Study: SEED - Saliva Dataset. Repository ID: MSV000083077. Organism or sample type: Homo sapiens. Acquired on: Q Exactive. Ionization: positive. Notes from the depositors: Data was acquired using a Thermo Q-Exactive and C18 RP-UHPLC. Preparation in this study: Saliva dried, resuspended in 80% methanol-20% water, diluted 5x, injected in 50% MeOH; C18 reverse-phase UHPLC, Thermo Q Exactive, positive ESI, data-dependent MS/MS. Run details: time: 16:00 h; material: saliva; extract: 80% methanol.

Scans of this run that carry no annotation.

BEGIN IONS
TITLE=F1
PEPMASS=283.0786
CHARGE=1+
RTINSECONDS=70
70.0655 16
137.0214 15
169.0473 15
283.0792 100
END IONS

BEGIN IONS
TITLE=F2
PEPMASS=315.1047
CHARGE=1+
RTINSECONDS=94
70.0655 14
74.9087 6
125.0657 5
169.0471 20
246.8570 7
268.0190 7
315.1046 100
END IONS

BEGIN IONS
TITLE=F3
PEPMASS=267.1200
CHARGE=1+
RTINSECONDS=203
130.1423 6
156.9463 6
179.9041 7
267.1202 100
END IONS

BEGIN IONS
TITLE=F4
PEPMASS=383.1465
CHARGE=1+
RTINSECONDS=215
70.0654 6
84.9827 6
87.0441 23
206.7751 7
326.2705 7
383.1463 100
END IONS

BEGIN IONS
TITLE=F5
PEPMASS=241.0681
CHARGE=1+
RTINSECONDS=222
50.9929 25
76.9687 29
86.9508 29
113.0599 55
139.0747 35
164.9096 34
181.0475 65
185.0489 71
197.2327 35
203.0573 100
END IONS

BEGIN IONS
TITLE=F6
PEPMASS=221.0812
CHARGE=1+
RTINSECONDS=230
60.9764 17
67.0547 19
69.0701 22
90.9766 25
119.0859 23
161.0609 22
167.0076 21
181.0361 19
203.0690 21
221.0803 100
END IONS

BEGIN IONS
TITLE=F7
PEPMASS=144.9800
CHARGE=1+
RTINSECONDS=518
62.9295 17
103.9556 12
121.9662 100
144.9821 6
END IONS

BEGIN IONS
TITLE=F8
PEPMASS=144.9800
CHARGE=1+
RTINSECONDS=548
62.9295 19
103.9556 12
121.9662 100
144.9822 6
END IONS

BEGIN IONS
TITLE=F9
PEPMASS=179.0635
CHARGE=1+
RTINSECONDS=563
72.9375 5
83.9988 5
113.9635 6
137.0715 8
137.0821 8
155.9746 11
161.0712 8
179.0644 100
END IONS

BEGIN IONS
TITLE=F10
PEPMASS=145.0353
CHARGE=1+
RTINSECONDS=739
62.9294 5
84.9598 10
97.0078 7
103.9556 3
104.0088 3
118.9678 3
121.9663 28
122.0193 100
END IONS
